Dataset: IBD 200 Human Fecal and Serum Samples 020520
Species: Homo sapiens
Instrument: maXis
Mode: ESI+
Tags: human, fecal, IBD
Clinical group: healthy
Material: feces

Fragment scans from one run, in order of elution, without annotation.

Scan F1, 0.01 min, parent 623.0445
540.0059, 100
477.9893, 36
558.0162, 29
475.9921, 19
455.9861, 18
393.9710, 17
415.9748, 13
541.0109, 10
331.9529, 9
413.9773, 8
351.9576, 6
457.9851, 6

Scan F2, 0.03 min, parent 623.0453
540.0054, 100
477.9888, 39
558.0167, 36
475.9937, 18
455.9882, 18
393.9691, 18
415.9714, 13
541.0110, 13
413.9769, 12
331.9534, 8
351.9602, 6
457.9825, 6
353.9537, 6
478.9869, 5
289.9435, 4
395.9652, 4

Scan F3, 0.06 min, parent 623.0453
540.0063, 100
477.9895, 36
558.0164, 30
475.9933, 19
455.9877, 19
393.9691, 17
541.0085, 11
415.9725, 11
413.9759, 10
331.9526, 9
351.9612, 7
457.9824, 5
289.9439, 5
353.9548, 4
125.9914, 4

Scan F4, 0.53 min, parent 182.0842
91.0538, 100
107.0485, 26
95.0484, 26
77.0383, 26
119.0484, 19
105.0436, 12
65.0378, 10
92.0574, 8
123.0427, 6
136.0742, 6

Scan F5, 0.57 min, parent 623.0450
540.0062, 100
477.9893, 35
558.0170, 32
393.9708, 21
475.9919, 18
455.9869, 16
415.9734, 13
413.9773, 11
541.0056, 9
331.9544, 8
351.9599, 6
457.9840, 6
478.9888, 4
289.9424, 4
353.9539, 4

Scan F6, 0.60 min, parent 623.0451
540.0060, 100
477.9902, 38
558.0163, 34
475.9945, 19
393.9709, 18
455.9879, 17
415.9722, 13
413.9752, 11
331.9526, 10
541.0083, 9
457.9846, 7
351.9623, 6
353.9546, 5
289.9429, 5

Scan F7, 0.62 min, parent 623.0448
540.0068, 100
477.9894, 38
558.0164, 33
455.9871, 19
475.9942, 19
393.9710, 18
413.9774, 12
415.9748, 11
541.0092, 10
331.9544, 9
351.9593, 5
395.9664, 5
457.9840, 5

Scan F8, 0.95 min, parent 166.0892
103.0536, 100
77.0382, 42
120.0810, 35
105.0445, 21
91.0538, 18
95.0477, 8
79.0538, 7
84.9594, 5
102.0471, 5

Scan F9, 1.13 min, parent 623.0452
540.0056, 100
477.9892, 29
558.0162, 28
475.9933, 19
393.9711, 15
455.9882, 14
415.9708, 11
413.9776, 10
541.0091, 10
331.9519, 7
351.9597, 6
457.9827, 5

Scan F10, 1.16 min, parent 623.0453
540.0062, 100
477.9899, 37
558.0193, 32
455.9880, 19
475.9936, 17
393.9698, 17
541.0089, 14
415.9707, 13
413.9765, 11
331.9545, 9
478.9920, 5
289.9426, 5
351.9601, 5

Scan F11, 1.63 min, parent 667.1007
622.0312, 100
623.0286, 30
540.0145, 12
352.9359, 5

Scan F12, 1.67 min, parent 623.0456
540.0061, 100
558.0168, 33
477.9903, 33
455.9870, 17
475.9940, 17
393.9721, 16
415.9718, 14
413.9796, 11
541.0105, 9
457.9843, 8
331.9539, 6
289.9456, 6
290.9281, 5
351.9570, 4

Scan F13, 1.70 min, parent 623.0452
540.0055, 100
477.9889, 35
558.0164, 33
475.9930, 20
455.9879, 17
393.9704, 15
415.9720, 13
541.0081, 13
413.9768, 13
331.9517, 8
351.9610, 6
289.9431, 6
457.9837, 6
290.9283, 5
353.9579, 4

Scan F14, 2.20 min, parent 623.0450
540.0059, 100
477.9892, 38
558.0165, 30
475.9926, 19
455.9877, 17
393.9705, 17
413.9770, 12
541.0092, 12
415.9721, 11
331.9541, 8
351.9601, 6
373.9642, 5

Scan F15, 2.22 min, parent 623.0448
540.0065, 100
477.9890, 39
558.0175, 31
393.9710, 21
475.9943, 19
455.9879, 18
415.9720, 13
413.9766, 13
331.9536, 10
541.0081, 9
457.9796, 5
351.9601, 5

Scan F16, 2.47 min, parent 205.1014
118.0638, 100
115.0537, 87
130.0637, 43
143.0721, 42
142.0640, 37
146.0593, 34
91.0535, 29
117.0563, 27
132.0795, 16
116.0613, 14
144.0769, 13
170.0604, 8
119.0680, 6
155.0586, 6
103.0492, 4

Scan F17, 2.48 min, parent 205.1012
118.0641, 100
115.0535, 49
117.0566, 48
143.0716, 45
142.0644, 37
91.0542, 34
130.0641, 29
132.0799, 25
144.0790, 25
146.0594, 24
170.0612, 11
116.0576, 9
103.0538, 8
159.0905, 8
105.0679, 7
155.0593, 5
119.0668, 5
145.0831, 4
131.0688, 4

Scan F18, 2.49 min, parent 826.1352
622.0294, 100
188.0679, 17
205.0979, 13
623.0345, 9
249.0540, 6
644.0157, 5

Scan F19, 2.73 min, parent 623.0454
540.0059, 100
477.9897, 37
558.0146, 37
475.9946, 20
455.9888, 18
393.9703, 16
415.9729, 15
413.9774, 11
541.0093, 10
331.9523, 9
457.9830, 8
351.9612, 6
559.0193, 6
289.9412, 4

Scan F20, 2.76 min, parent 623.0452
540.0059, 100
477.9883, 40
558.0178, 31
393.9720, 19
475.9931, 19
415.9709, 15
455.9891, 13
541.0071, 12
413.9780, 12
331.9522, 9
457.9852, 6
351.9590, 6
289.9411, 5
353.9572, 5

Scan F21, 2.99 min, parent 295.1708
136.0746, 100
91.0533, 75
119.0482, 38
86.0972, 13
137.0791, 10
118.0654, 7
158.0886, 6
81.9610, 5
92.0581, 5

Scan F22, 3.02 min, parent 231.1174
143.0712, 100
158.0944, 59
156.0790, 36
168.0800, 25
130.0637, 24
144.0764, 15
167.0737, 12
118.0657, 12
117.0560, 9
159.0983, 8
154.0632, 8
157.0857, 7
115.0523, 7
170.0580, 6
155.0609, 6
145.0773, 5
129.0711, 5
169.0835, 4

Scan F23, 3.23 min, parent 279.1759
120.0797, 100
108.0434, 40
92.0487, 36
124.0863, 35
103.0552, 33
156.0123, 13
95.0592, 11
107.0605, 8
186.0332, 8
77.0391, 7
84.0827, 7
121.0823, 7
104.0552, 6
129.1015, 6
93.0706, 5

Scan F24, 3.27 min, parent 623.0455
540.0060, 100
477.9902, 34
558.0162, 31
475.9938, 18
455.9874, 18
393.9702, 17
415.9718, 12
541.0066, 11
413.9746, 11
351.9601, 7
457.9811, 6
331.9525, 6
289.9442, 5
353.9572, 4

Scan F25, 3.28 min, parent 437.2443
136.0762, 100
217.0994, 70
267.1214, 66
231.0219, 65
156.0689, 62
153.1416, 61

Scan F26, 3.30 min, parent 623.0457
540.0054, 100
477.9900, 32
558.0182, 29
475.9945, 21
455.9884, 19
393.9705, 19
415.9734, 16
541.0090, 13
413.9766, 12
351.9606, 7
331.9535, 7
457.9829, 7
353.9552, 6
478.9862, 5
291.9400, 4

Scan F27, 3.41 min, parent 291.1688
278.0558, 100
157.1070, 83
131.1289, 72
98.0593, 57
114.1030, 34
72.0811, 33
263.0699, 31
115.0859, 28
267.0984, 24
235.0780, 22
277.0843, 21
265.0855, 21
97.0756, 20
249.0926, 18
207.0795, 14
278.0987, 14
201.0561, 12
279.0634, 11
198.1094, 10
217.0509, 10
132.1338, 9
109.0652, 9
189.0543, 9
238.0640, 9
239.1043, 8
133.0466, 8
176.1064, 8
206.0777, 8

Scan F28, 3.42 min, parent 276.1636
265.0853, 100
120.0800, 100
263.0690, 81
131.1287, 46
237.0916, 36
235.0737, 28
157.1091, 27
247.0766, 24
114.1024, 23
266.0910, 18
98.0586, 17
72.0812, 15
219.0795, 13
191.0867, 11
197.1001, 11
103.0557, 10
187.0376, 9
171.0418, 8
248.0727, 7
264.0698, 7
180.0859, 7
115.0520, 7
229.0705, 6
209.0605, 6
250.0630, 6
207.0829, 5

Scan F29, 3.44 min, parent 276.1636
265.0840, 100
263.0706, 82
131.1284, 56
120.0813, 52
235.0748, 48
157.1084, 38
98.0602, 30
114.1025, 29
237.0936, 22
266.0892, 17
72.0813, 17
264.0724, 17
219.0839, 17
171.0418, 16
247.0768, 16
97.0766, 13
207.0796, 10
60.0547, 9
103.0532, 8
189.0697, 8
137.0924, 8
219.1169, 7
140.0853, 7
197.0981, 6
117.0744, 6
145.0648, 6
182.0682, 6
179.0819, 6

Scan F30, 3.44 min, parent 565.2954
136.0734, 100
276.0785, 99

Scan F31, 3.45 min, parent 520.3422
89.0599, 100
177.1136, 80
141.1019, 41
133.0837, 37
120.0767, 32
168.0718, 31
399.2087, 31

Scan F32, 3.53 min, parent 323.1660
164.0698, 100
136.0752, 84
124.0749, 36
182.0810, 13
96.0805, 8
122.0602, 6

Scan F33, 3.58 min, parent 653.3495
311.1426, 100
650.2679, 69
339.1277, 63
345.1541, 61

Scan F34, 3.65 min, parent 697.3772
229.1556, 100
454.1878, 83
503.0533, 79

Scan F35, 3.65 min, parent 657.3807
654.3322, 100
89.0595, 71
597.0844, 43
541.2952, 40
130.0855, 37

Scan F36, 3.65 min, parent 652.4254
133.0851, 100
177.1109, 59
89.0594, 58
321.2082, 29
87.0443, 24
178.1124, 24
280.1231, 23
221.1401, 22
431.1857, 21

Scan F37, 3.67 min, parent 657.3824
654.3448, 100
602.0126, 69
655.3137, 58
72.0803, 57
326.1710, 46

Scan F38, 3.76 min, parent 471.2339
255.1008, 100
157.1085, 76
297.1120, 66
98.0594, 41
315.1214, 33
115.0863, 27
256.1030, 21
295.0952, 20
158.1100, 18
223.0750, 16
341.0995, 11
114.1014, 11
316.1246, 9
72.0810, 9
107.0482, 7
280.1076, 7
97.0760, 6
116.0881, 5
180.1036, 5
237.0898, 5
99.0625, 5
140.0739, 5
204.0739, 5
191.0703, 4
269.1160, 4
235.1546, 4

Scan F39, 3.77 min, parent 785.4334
785.4156, 100

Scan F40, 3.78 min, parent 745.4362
741.3926, 100
377.1866, 69
538.1052, 61
181.0248, 53

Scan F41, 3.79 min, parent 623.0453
540.0054, 100
477.9897, 38
558.0178, 33
393.9696, 20
475.9917, 18
455.9876, 16
415.9720, 14
413.9792, 12
541.0097, 11
331.9526, 9
457.9848, 7
351.9590, 6
478.9870, 5
289.9434, 4

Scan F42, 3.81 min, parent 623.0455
540.0062, 100
477.9883, 43
558.0180, 33
393.9705, 26
475.9927, 25
455.9870, 21
415.9702, 16
413.9766, 15
331.9512, 14
541.0089, 11
289.9409, 6
457.9856, 6
125.9911, 6
351.9591, 6
290.9291, 5
309.9500, 4
353.9558, 4
478.9843, 4

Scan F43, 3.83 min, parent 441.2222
225.0906, 100
98.0596, 66
157.1072, 60
285.1115, 41
267.1007, 41
226.0939, 30
115.0860, 24
97.0745, 16
158.1132, 11
265.0900, 10
114.1018, 9
249.0890, 9
223.0738, 7
140.0794, 7
107.0478, 6
283.0997, 6
286.1144, 6
268.0961, 5
382.1589, 5
116.0901, 5
424.1884, 5
311.0853, 5
224.0808, 5
72.0809, 4
99.0632, 4
281.0829, 4
208.0865, 4

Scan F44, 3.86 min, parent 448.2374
445.7142, 100
445.2165, 63
370.2113, 35
334.1275, 32

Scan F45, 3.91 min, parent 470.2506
86.0962, 100
320.1355, 92
467.7368, 85
133.0812, 82

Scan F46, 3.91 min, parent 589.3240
586.3077, 100
217.1030, 95
87.0442, 72
89.0595, 58
558.0140, 57
145.0499, 56
440.4965, 49
587.3197, 49
133.0854, 46
292.0933, 46

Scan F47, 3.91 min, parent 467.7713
111.0450, 100
321.0638, 85
133.0872, 80
303.2020, 74
193.0807, 73
267.1217, 73

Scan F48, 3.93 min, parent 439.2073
265.0858, 100
291.0637, 49
98.0600, 34
157.1075, 29
237.0869, 28
266.0919, 19
115.0867, 19
247.0730, 18
114.1033, 14
171.0453, 14
253.0869, 13
219.0818, 13
97.0767, 12
421.1912, 11
177.1107, 10
283.0969, 10
140.0809, 9
176.1095, 9
209.0998, 9
281.0784, 9
239.1053, 8
70.0645, 8
220.0860, 8
89.0591, 7
290.0801, 7
180.1038, 7
395.2076, 6
119.0511, 6

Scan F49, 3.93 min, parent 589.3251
89.0597, 100
586.2943, 97
586.8080, 66
177.1126, 63
437.2350, 53
586.0496, 51
175.0941, 46
227.1724, 46
345.1543, 44
282.1104, 41
578.6877, 39

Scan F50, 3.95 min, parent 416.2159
165.0544, 100
207.0649, 70
251.0914, 29
107.0488, 29
357.1288, 26
121.0266, 26
211.0724, 10
239.0718, 9
73.0287, 9
358.1393, 6
271.0990, 6
192.0450, 5
84.0812, 5
166.0668, 5
147.0450, 4

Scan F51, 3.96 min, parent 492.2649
206.0790, 100
263.1442, 57
445.1979, 44
180.0960, 43
467.2298, 43
